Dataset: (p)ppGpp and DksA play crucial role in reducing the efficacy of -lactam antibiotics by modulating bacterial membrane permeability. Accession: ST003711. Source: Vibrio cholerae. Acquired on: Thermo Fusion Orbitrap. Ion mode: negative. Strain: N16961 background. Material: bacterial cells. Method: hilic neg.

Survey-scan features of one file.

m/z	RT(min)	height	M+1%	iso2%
488.8129	6.76	8.6e3	-	-
578.7197	6.76	6.4e3	-	-
576.7222	6.76	6.3e3	-	-
456.6978	6.76	5.3e3	-	-
178.8404	6.79	1.1e4	-	-
246.8143	6.79	9.4e3	-	-
266.8168	6.79	8.5e3	-	-
330.8147	6.79	7.0e3	-	-
127.0399	6.79	6.9e3	-	-
262.8456	6.79	6.8e3	-	-
542.7429	6.79	6.6e3	-	-
268.8142	6.79	6.0e3	-	-
113.0606	6.79	5.9e3	-	-
682.7694	6.79	5.0e3	-	-
213.1861	6.79	5.0e3	-	-
110.8988	6.82	4.1e4	-	-
118.9694	6.82	2.3e4	-	-
94.9249	6.82	1.9e4	-	-
106.0409	6.82	1.8e4	-	-
135.9208	6.82	1.3e4	-	-
117.0556	6.82	1.0e4	-	-
328.8173	6.82	1.0e4	-	-
584.7925	6.82	1.0e4	-	-
390.2945	6.82	8.6e3	-	-
264.8429	6.82	5.7e3	-	-
122.0358	6.82	5.0e3	-	-
241.1811	6.82	4.9e3	-	-
143.9913	6.82	4.8e3	-	-
486.8156	6.85	1.3e4	-	-
273.0318	6.85	1.2e4	-	-
502.7896	6.85	1.2e4	-	-
150.0018	6.85	1.1e4	-	-
510.8599	6.85	1.1e4	-	-
462.7711	6.85	9.1e3	-	-
480.7424	6.85	9.0e3	-	-
251.0708	6.85	8.2e3	-	-
248.8116	6.85	8.0e3	-	-
378.2280	6.85	7.7e3	-	-
159.1025	6.85	7.5e3	-	-
135.0311	6.85	5.6e3	-	-
372.8645	6.85	5.4e3	-	-
80.9166	6.85	5.3e3	-	-
212.8741	6.85	5.1e3	-	-
96.9219	6.85	5.0e3	-	-
326.1109	6.85	4.9e3	-	-
110.8999	6.85	4.9e3	-	-
129.0556	6.88	4.4e4	-	-
167.8775	6.88	1.7e4	-	-
159.9652	6.88	1.4e4	-	-
172.9579	6.88	9.8e3	-	-
464.7684	6.88	9.3e3	-	-
270.9161	6.88	7.9e3	-	-
160.9113	6.88	6.9e3	-	-
526.7690	6.88	6.5e3	-	-
110.0246	6.88	6.1e3	-	-
171.0662	6.88	6.1e3	-	-
222.9680	6.88	6.1e3	-	-
167.9832	6.88	5.9e3	-	-
213.1497	6.88	5.7e3	-	-
725.2362	6.91	3.6e4	28	-
254.8848	6.91	1.7e4	-	-
176.8433	6.91	1.5e4	-	-
227.0440	6.91	1.4e4	-	-
248.9734	6.91	7.6e3	-	-
354.8594	6.91	7.0e3	-	-
230.8403	6.91	6.5e3	-	-
156.0012	6.91	5.2e3	-	-
434.8649	6.91	5.0e3	-	-
242.9855	6.91	5.0e3	-	-
99.0062	6.94	2.1e4	-	-
346.8460	6.94	5.6e3	-	-
169.0869	6.94	5.1e3	-	-
360.9324	6.94	5.1e3	-	-
344.8487	6.94	4.9e3	-	-
157.1232	6.97	3.3e4	-	-
174.9924	6.97	1.2e4	-	-
143.9154	6.97	8.9e3	-	-
368.8931	6.97	7.8e3	-	-
124.0402	6.97	7.6e3	-	-
562.7457	6.97	6.9e3	-	-
466.8703	6.97	6.4e3	-	-
408.8284	6.97	5.6e3	-	-
102.9566	6.97	5.6e3	-	-
362.8202	6.97	5.3e3	-	-
318.8644	6.97	5.0e3	-	-
172.1059	6.97	5.0e3	-	-
83.0249	7.00	2.3e4	-	-
278.9293	7.00	2.2e4	-	-
178.8429	7.00	1.5e4	-	-
134.9255	7.00	1.4e4	-	-
236.9186	7.00	1.2e4	-	-
346.7887	7.00	1.1e4	-	-
310.8513	7.00	1.0e4	-	-
228.8481	7.00	9.8e3	-	-
600.7667	7.00	9.4e3	-	-
94.9804	7.00	8.4e3	-	-
328.8228	7.00	7.2e3	-	-
225.1861	7.00	6.5e3	-	-
452.8363	7.00	6.5e3	-	-
155.0713	7.00	5.9e3	-	-
110.0358	7.00	5.8e3	-	-
550.8136	7.00	5.8e3	-	-
270.8588	7.03	3.6e4	-	-
236.8613	7.03	2.5e4	-	-
370.8335	7.03	2.1e4	-	-
160.9492	7.03	1.8e4	-	-
334.8384	7.03	1.7e4	-	-
326.8252	7.03	1.7e4	-	-
116.9594	7.03	1.6e4	-	-
169.8772	7.03	1.6e4	-	-
424.8024	7.03	1.5e4	-	-
272.8563	7.03	1.4e4	-	-
370.8151	7.03	1.1e4	-	-
604.7259	7.03	9.2e3	-	-
92.0252	7.03	7.4e3	-	-
158.9116	7.03	6.9e3	-	-
566.7692	7.03	6.3e3	-	-
310.7939	7.03	6.2e3	-	-
90.9356	7.03	6.1e3	-	-
125.0355	7.03	6.1e3	-	-
236.9714	7.03	4.9e3	-	-
252.8926	7.06	5.0e4	-	-
114.9801	7.06	4.9e4	-	-
350.8696	7.06	4.3e4	-	-
394.8595	7.06	3.2e4	-	-
296.8825	7.06	2.6e4	-	-
448.8469	7.06	2.5e4	-	-
827.2679	7.06	2.0e4	-	-
224.1657	7.06	1.5e4	-	-
662.7671	7.06	1.4e4	-	-
432.8155	7.06	1.3e4	-	-
396.8576	7.06	1.3e4	-	-
628.7689	7.06	1.2e4	-	-
468.8103	7.06	1.1e4	-	-
530.7924	7.06	1.1e4	-	-
254.8907	7.06	9.4e3	-	-
352.8678	7.06	9.4e3	-	-
380.8438	7.06	7.8e3	-	-
160.9679	7.06	6.4e3	-	-
414.8413	7.06	5.9e3	-	-
336.8541	7.06	5.7e3	-	-
354.8202	7.06	4.9e3	-	-
378.8646	7.09	5.4e4	-	-
492.8367	7.09	2.2e4	-	-
590.8136	7.09	1.9e4	-	-
546.8238	7.09	1.5e4	-	-
156.9684	7.09	1.4e4	-	-
592.8113	7.09	1.0e4	-	-
282.8856	7.09	9.9e3	-	-
144.9543	7.09	7.3e3	-	-
120.9276	7.09	6.6e3	-	-
314.9802	7.09	5.0e3	-	-
136.9415	7.09	4.9e3	-	-
574.8188	7.12	5.7e4	-	-
328.9007	7.12	5.4e4	-	-
438.9045	7.12	5.3e4	-	-
784.7887	7.12	5.2e4	-	-
324.9138	7.12	5.0e4	-	-
672.7960	7.12	4.8e4	-	-
452.9015	7.12	4.7e4	-	-
604.8658	7.12	4.7e4	-	-
550.8785	7.12	4.6e4	-	-
648.8555	7.12	4.3e4	-	-
280.8875	7.12	3.9e4	-	-
476.8416	7.12	3.8e4	-	-
156.4684	7.12	3.4e4	-	-
384.8671	7.12	3.3e4	-	-
494.8709	7.12	3.1e4	-	-
356.9414	7.12	2.8e4	-	-
139.9755	7.12	2.8e4	-	-
286.8901	7.12	2.8e4	-	-
330.8981	7.12	2.8e4	-	-
576.8169	7.12	2.6e4	-	-
674.7940	7.12	2.5e4	-	-
426.8776	7.12	2.5e4	-	-
422.8908	7.12	2.4e4	-	-
298.9170	7.12	2.4e4	-	-
606.8638	7.12	2.4e4	-	-
118.9306	7.12	2.3e4	-	-
482.8440	7.12	2.2e4	-	-
354.9247	7.12	2.1e4	-	-
688.7908	7.12	2.0e4	-	-
564.7899	7.12	1.9e4	-	-
428.8752	7.12	1.7e4	-	-
386.8648	7.12	1.6e4	-	-
644.8007	7.12	1.5e4	-	-
772.7708	7.12	1.5e4	-	-
566.7875	7.12	1.5e4	-	-
288.8875	7.12	1.5e4	-	-
226.9367	7.12	1.5e4	-	-
380.8801	7.12	1.5e4	-	-
552.8765	7.12	1.5e4	-	-
478.8394	7.12	1.4e4	-	-
230.9235	7.12	1.4e4	-	-
484.8417	7.12	1.4e4	-	-
380.8627	7.12	1.3e4	-	-
478.8572	7.12	1.2e4	-	-
536.8632	7.12	1.1e4	-	-
212.9573	7.12	9.9e3	-	-
592.8299	7.12	9.3e3	-	-
